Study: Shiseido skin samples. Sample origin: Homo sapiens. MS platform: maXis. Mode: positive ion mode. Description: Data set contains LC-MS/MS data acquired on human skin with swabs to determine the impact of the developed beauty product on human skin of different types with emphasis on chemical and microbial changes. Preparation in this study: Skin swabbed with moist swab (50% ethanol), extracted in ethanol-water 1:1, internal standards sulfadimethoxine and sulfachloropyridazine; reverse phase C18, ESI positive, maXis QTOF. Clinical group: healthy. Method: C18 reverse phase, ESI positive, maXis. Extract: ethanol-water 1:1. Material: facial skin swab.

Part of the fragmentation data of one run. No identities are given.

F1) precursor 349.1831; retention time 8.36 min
349.1855 100
263.1632 38
252.0484 30
303.0568 29
162.9156 23
344.3085 15
211.1430 8
175.8627 7

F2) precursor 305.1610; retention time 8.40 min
263.8918 100
267.8839 98
280.9088 89

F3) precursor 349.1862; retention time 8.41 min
349.1866 100
167.1083 8
342.7804 4

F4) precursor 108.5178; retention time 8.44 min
100.0140 100
99.5078 21

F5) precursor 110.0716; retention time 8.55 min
110.0745 100
108.5179 43
88.0018 32
107.8355 8

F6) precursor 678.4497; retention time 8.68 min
678.4473 100
675.7422 20
675.9092 17
462.2900 17
296.1861 16
675.5577 16
281.2474 16
202.8996 15
565.6742 15
525.3472 14
133.0933 13
504.7483 12
563.3610 12
675.6014 12
533.3347 11
331.2380 11
676.5500 10
676.4767 9

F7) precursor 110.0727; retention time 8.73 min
110.0720 100
109.0762 63

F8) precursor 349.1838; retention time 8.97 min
349.1881 100
191.8887 8
225.1468 2

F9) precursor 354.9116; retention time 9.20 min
240.9198 100
252.1802 27
278.9048 26
218.9765 25
353.1328 21
280.9116 20
156.9821 19
286.9208 17
311.2077 17
338.8616 17
309.9082 16
320.8531 8
86.9228 5
175.7863 5

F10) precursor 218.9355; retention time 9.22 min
218.9380 100
176.1201 37
202.9290 37
184.8833 36
200.8987 30
184.1123 13
82.9437 12
185.9937 4

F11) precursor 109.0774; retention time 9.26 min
109.0748 100
99.5170 20

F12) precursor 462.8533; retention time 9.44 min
226.9519 100
272.9928 31
270.9670 24
392.9658 22
405.1471 21
400.8075 17
294.9533 17
158.9634 16
329.2579 14
442.9640 12
334.1602 10
460.9648 9
79.0532 5
217.2310 5

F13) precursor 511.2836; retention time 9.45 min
142.9381 100
160.9483 41
344.8169 17
240.9249 13
450.8263 12
372.9688 12
469.3105 11
142.9670 11
469.3646 11
318.7997 11
370.3605 10
394.9930 10
422.8012 10
464.7049 9
470.3335 9
216.9184 9
227.9580 9
376.8827 8

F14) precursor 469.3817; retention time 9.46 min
469.3773 100
420.8457 17
425.0596 17
184.2190 15
338.8728 14
300.0755 14
333.0120 13
424.8239 13
241.0164 12
467.4220 12
317.9183 11
330.9423 11
375.1464 10
449.4082 10
422.7878 9
467.3683 9
420.8771 9
466.5140 7

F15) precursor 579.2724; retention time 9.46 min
164.9191 100
579.2773 38
166.9168 32
420.8282 26
404.7916 21
222.9023 21
544.6980 20
312.8723 18
511.2896 18
455.2379 17
577.0079 17
516.7856 17
536.9724 17
279.1993 16
356.9405 16
422.8234 15
436.9706 15
340.8711 14

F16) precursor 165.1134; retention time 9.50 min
136.0851 100
124.0820 92
131.0690 89

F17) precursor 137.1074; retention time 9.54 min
137.1065 100
100.0085 7

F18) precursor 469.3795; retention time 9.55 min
469.3809 100
466.9577 18
128.9558 15
190.0471 14
422.7835 13
422.8789 11
423.8015 11
222.9062 10
287.1747 10
234.2975 9
467.3676 7
451.4438 7
463.9677 5
155.9721 3

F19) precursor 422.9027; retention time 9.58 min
240.9184 100
242.9378 33
286.0718 32
284.8239 28
342.8405 28
241.9148 26
308.8997 25
360.8493 24
299.1577 23
258.9286 22
231.0606 21
222.9016 20
226.9471 19
158.9674 16
224.8916 15
376.9024 15
240.8822 14
300.8834 12

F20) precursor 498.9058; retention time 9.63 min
300.8878 100
226.9487 94
158.9605 79
322.8631 77
107.9657 58
291.9687 48
256.8915 41
210.9128 38
436.8844 35
362.8703 34
132.9858 34
227.9537 33
286.8252 33
282.8692 32
90.9740 31
353.9556 28
398.8402 26
437.8614 26

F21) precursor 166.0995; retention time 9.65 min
124.0875 100

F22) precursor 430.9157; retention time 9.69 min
226.9487 100
158.9783 25
90.9740 18
80.9470 14
385.8305 13
305.1448 12
294.9398 11
240.9160 11
317.0130 10
363.9296 10
362.9782 9
156.9933 8
429.3210 7
429.0380 6
80.9895 3
240.7524 3

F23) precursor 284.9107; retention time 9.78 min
216.9214 100
240.9257 33
80.9508 31
218.9212 28
177.1060 25
200.9223 17
90.9731 11
222.1653 3
158.9629 3

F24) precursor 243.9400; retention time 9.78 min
107.9693 100
242.2833 78
174.9464 51
184.8859 36
158.9614 30
106.9491 25
187.9196 8

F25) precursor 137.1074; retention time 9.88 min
137.1105 100
137.0706 73
136.0869 58
137.0932 28

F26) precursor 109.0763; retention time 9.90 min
109.0750 100
94.8076 5

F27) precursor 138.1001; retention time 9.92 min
138.1017 100
96.0559 16
98.9796 3

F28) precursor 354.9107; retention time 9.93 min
240.9193 100
218.9383 62
338.8763 44
90.9774 43
241.9223 36
308.9010 36
226.9416 30
216.9240 26
200.9221 24
330.1617 22
353.2396 20
320.8846 12
339.2859 9
202.1840 7
278.8163 7
339.1514 5

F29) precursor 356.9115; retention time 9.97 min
250.9409 100
349.8914 42
319.8770 41
323.2242 40
352.8964 36
267.8516 36
344.8860 35
322.8839 35
237.8640 34
329.9085 34
232.8653 34
232.9250 32
336.8813 28
347.8760 28
327.2124 27
345.3905 27
186.9194 26
236.8967 26

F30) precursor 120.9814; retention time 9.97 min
84.9600 100
102.9706 63
120.9809 42
